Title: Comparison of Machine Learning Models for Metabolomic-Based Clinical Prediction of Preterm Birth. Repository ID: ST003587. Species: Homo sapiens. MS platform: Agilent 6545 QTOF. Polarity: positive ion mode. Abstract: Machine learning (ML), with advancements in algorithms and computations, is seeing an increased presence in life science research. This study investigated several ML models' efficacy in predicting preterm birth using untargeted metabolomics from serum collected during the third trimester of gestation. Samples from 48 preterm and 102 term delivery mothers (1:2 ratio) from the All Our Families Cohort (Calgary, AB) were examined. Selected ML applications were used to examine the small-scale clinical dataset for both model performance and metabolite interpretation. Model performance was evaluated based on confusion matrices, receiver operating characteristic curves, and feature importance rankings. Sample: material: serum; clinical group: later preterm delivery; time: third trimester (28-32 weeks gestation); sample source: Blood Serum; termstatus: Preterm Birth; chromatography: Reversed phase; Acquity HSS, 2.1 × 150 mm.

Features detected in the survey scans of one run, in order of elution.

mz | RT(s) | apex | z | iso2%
224.127 | 249 | 3.4e2 | - | -
253.104 | 250 | 2.8e2 | - | -
366.237 | 250 | 8.8e2 | - | -
344.193 | 251 | 8.6e2 | - | -
263.138 | 251 | 4.8e2 | - | -
221.128 | 251 | 3.4e2 | - | -
287.100 | 251 | 4.7e2 | - | -
943.988 | 251 | 2.8e2 | - | -
88.932 | 251 | 2.8e2 | - | -
213.073 | 251 | 7.1e2 | - | -
372.497 | 252 | 7.7e2 | 3 | -
160.133 | 252 | 7.7e2 | - | -
550.259 | 252 | 5.5e2 | 2 | -
114.128 | 252 | 4.0e2 | - | -
333.148 | 252 | 7.0e2 | - | -
214.917 | 252 | 4.9e2 | - | -
197.115 | 253 | 6.2e2 | - | -
192.941 | 253 | 3.3e2 | - | -
350.206 | 253 | 7.0e2 | - | -
242.084 | 253 | 3.7e2 | - | -
291.167 | 253 | 3.1e2 | - | -
116.049 | 254 | 5.6e2 | - | -
364.221 | 254 | 3.5e2 | - | -
235.094 | 254 | 5.5e2 | - | -
241.104 | 254 | 4.3e2 | - | -
311.886 | 255 | 1.2e3 | - | -
622.762 | 255 | 5.8e2 | 2 | -
287.145 | 255 | 4.7e2 | - | -
504.777 | 255 | 3.8e2 | - | -
402.235 | 255 | 9.2e2 | - | -
312.137 | 255 | 7.7e2 | - | -
625.771 | 255 | 6.4e2 | 2 | -
541.298 | 255 | 5.5e2 | - | -
529.730 | 255 | 4.5e2 | - | -
402.862 | 255 | 1.1e3 | 3 | -
767.429 | 255 | 7.8e2 | 1 | -
238.112 | 255 | 5.1e2 | - | -
626.350 | 255 | 4.4e2 | - | -
705.392 | 255 | 4.1e2 | - | -
197.079 | 255 | 4.0e2 | - | -
811.455 | 255 | 3.6e2 | - | -
635.351 | 255 | 3.4e2 | - | -
532.740 | 255 | 2.9e2 | - | -
463.529 | 256 | 1.4e3 | 3 | -
353.490 | 256 | 1.3e3 | 3 | -
277.095 | 256 | 1.1e3 | - | -
347.899 | 256 | 9.6e2 | 2 | -
521.748 | 256 | 8.8e2 | 2 | -
450.880 | 256 | 8.1e2 | 3 | -
348.149 | 256 | 6.8e2 | - | -
686.807 | 256 | 1.3e3 | 2 | -
652.366 | 256 | 8.8e2 | 1 | -
643.291 | 256 | 4.8e2 | 2 | -
217.098 | 256 | 4.8e2 | - | -
253.140 | 256 | 4.6e2 | - | -
697.798 | 256 | 3.7e2 | - | -
515.282 | 256 | 3.3e2 | - | -
434.518 | 256 | 6.7e2 | 3 | -
229.104 | 256 | 6.5e2 | - | -
203.139 | 256 | 5.7e2 | - | -
694.789 | 256 | 4.3e2 | - | -
207.063 | 256 | 3.5e2 | - | -
505.278 | 256 | 2.8e2 | - | -
670.376 | 256 | 2.6e2 | - | -
169.085 | 257 | 3.3e2 | - | -
768.847 | 257 | 3.3e2 | - | -
223.144 | 257 | 1.1e3 | - | -
326.141 | 257 | 4.3e2 | - | -
208.094 | 257 | 4.2e2 | - | -
245.135 | 258 | 7.1e2 | - | -
173.030 | 258 | 2.9e2 | - | -
194.116 | 258 | 4.0e2 | - | -
100.076 | 258 | 2.8e2 | - | -
363.197 | 258 | 1.2e3 | - | -
152.070 | 258 | 5.1e2 | - | -
177.052 | 258 | 4.3e2 | - | -
227.088 | 258 | 3.6e2 | - | -
234.110 | 259 | 7.2e2 | - | -
400.219 | 259 | 4.2e2 | - | -
442.239 | 259 | 4.2e2 | - | -
215.023 | 259 | 3.3e2 | - | -
211.093 | 260 | 1.3e3 | - | -
267.119 | 260 | 5.8e2 | - | -
737.418 | 260 | 3.4e2 | - | -
878.497 | 260 | 5.3e2 | - | -
450.743 | 260 | 3.9e2 | - | -
441.738 | 261 | 6.4e2 | - | -
755.310 | 261 | 4.5e2 | 2 | -
174.068 | 261 | 4.1e2 | - | -
257.135 | 261 | 3.9e2 | - | -
626.349 | 261 | 3.8e2 | - | -
496.549 | 261 | 3.6e2 | - | -
560.311 | 261 | 3.4e2 | - | -
744.320 | 261 | 1.3e3 | 2 | -
376.655 | 261 | 1.3e3 | 2 | -
376.906 | 261 | 9.8e2 | - | -
156.081 | 261 | 9.5e2 | - | -
752.304 | 261 | 5.2e2 | 2 | -
225.110 | 261 | 4.7e2 | - | -
707.407 | 261 | 1.0e3 | - | -
196.095 | 261 | 4.6e2 | - | -
971.554 | 261 | 3.5e2 | - | -
386.204 | 261 | 3.4e2 | - | -
154.086 | 262 | 1.0e3 | - | -
506.277 | 262 | 5.7e2 | - | -
247.141 | 262 | 4.7e2 | - | -
136.075 | 262 | 3.2e2 | - | -
497.773 | 262 | 6.6e2 | - | -
763.434 | 262 | 5.8e2 | 1 | -
419.756 | 262 | 3.2e2 | - | -
241.104 | 263 | 4.7e2 | - | -
217.098 | 263 | 4.3e2 | - | -
253.104 | 264 | 1.2e3 | - | -
303.140 | 264 | 1.0e3 | - | -
166.122 | 264 | 5.3e2 | - | -
161.058 | 264 | 2.7e2 | - | -
293.083 | 264 | 4.0e2 | - | -
528.289 | 264 | 3.4e2 | - | -
501.292 | 264 | 3.4e2 | - | -
498.274 | 264 | 3.0e2 | - | -
377.175 | 264 | 3.5e2 | - | -
477.305 | 265 | 4.7e2 | - | -
361.182 | 265 | 6.2e2 | - | -
739.329 | 265 | 5.2e2 | 2 | -
943.988 | 265 | 2.8e2 | - | -
609.790 | 266 | 8.7e2 | 2 | -
402.235 | 266 | 8.4e2 | - | -
225.073 | 266 | 4.3e2 | - | -
183.100 | 266 | 3.1e2 | - | -
223.093 | 266 | 1.2e3 | - | -
516.758 | 266 | 7.6e2 | 2 | -
708.411 | 266 | 3.6e2 | - | -
818.475 | 266 | 3.4e2 | - | -
257.136 | 266 | 2.8e2 | - | -
497.272 | 267 | 1.2e3 | - | -
255.119 | 267 | 4.3e2 | - | -
475.290 | 267 | 3.3e2 | - | -
420.732 | 267 | 2.6e2 | - | -
275.136 | 268 | 1.3e3 | - | -
192.941 | 268 | 3.0e2 | - | -
263.115 | 268 | 5.3e2 | - | -
506.778 | 268 | 3.3e2 | - | -
303.166 | 268 | 3.1e2 | - | -
269.136 | 268 | 2.3e2 | - | -
193.083 | 268 | 8.4e2 | - | -
171.099 | 268 | 3.1e2 | - | -
88.509 | 268 | 2.8e2 | - | -
455.262 | 269 | 7.0e2 | - | -
209.114 | 269 | 4.1e2 | - | -
251.088 | 269 | 3.2e2 | - | -
241.104 | 269 | 6.7e2 | - | -
207.099 | 269 | 4.8e2 | - | -
200.097 | 269 | 4.0e2 | - | -
511.288 | 270 | 3.0e2 | - | -
407.223 | 270 | 6.5e2 | - | -
334.191 | 270 | 4.5e2 | - | -
254.136 | 270 | 4.2e2 | - | -
504.279 | 271 | 4.6e2 | - | -
179.067 | 271 | 3.5e2 | - | -
420.733 | 271 | 3.4e2 | - | -
194.116 | 271 | 2.9e2 | - | -
283.114 | 271 | 2.5e2 | - | -
175.075 | 271 | 5.7e2 | - | -
818.475 | 271 | 4.6e2 | - | -
86.518 | 271 | 3.7e2 | - | -
88.932 | 271 | 2.4e2 | - | -
552.806 | 271 | 1.2e3 | 1 | -
91.006 | 271 | 4.2e2 | - | -
583.823 | 271 | 3.3e2 | - | -
265.103 | 272 | 3.1e2 | - | -
943.989 | 272 | 2.8e2 | - | -
561.811 | 273 | 5.5e2 | 2 | -
197.114 | 273 | 4.6e2 | - | -
329.155 | 273 | 3.2e2 | - | -
513.302 | 273 | 7.9e2 | - | -
553.307 | 273 | 7.4e2 | - | -
386.203 | 273 | 3.7e2 | - | -
608.842 | 274 | 8.7e2 | 2 | -
530.824 | 274 | 2.7e2 | - | -
229.106 | 274 | 8.4e2 | - | -
617.345 | 274 | 4.7e2 | - | -
166.086 | 274 | 3.1e2 | - | -
269.098 | 274 | 7.5e2 | - | -
560.315 | 274 | 2.9e2 | - | -
608.340 | 275 | 1.1e3 | 1 | -
224.127 | 275 | 4.6e2 | - | -
253.140 | 275 | 4.6e2 | - | -
170.117 | 275 | 3.7e2 | - | -
566.329 | 275 | 5.4e2 | - | -
218.174 | 275 | 4.8e2 | - | -
617.847 | 275 | 3.6e2 | - | -
241.104 | 275 | 2.9e2 | - | -
192.941 | 275 | 2.6e2 | - | -
100.076 | 275 | 2.3e2 | - | -
588.373 | 275 | 3.9e2 | - | -
476.768 | 275 | 3.3e2 | - | -
257.135 | 276 | 5.8e2 | - | -
358.208 | 276 | 5.5e2 | - | -
323.122 | 276 | 7.1e2 | - | -
347.166 | 276 | 6.6e2 | - | -
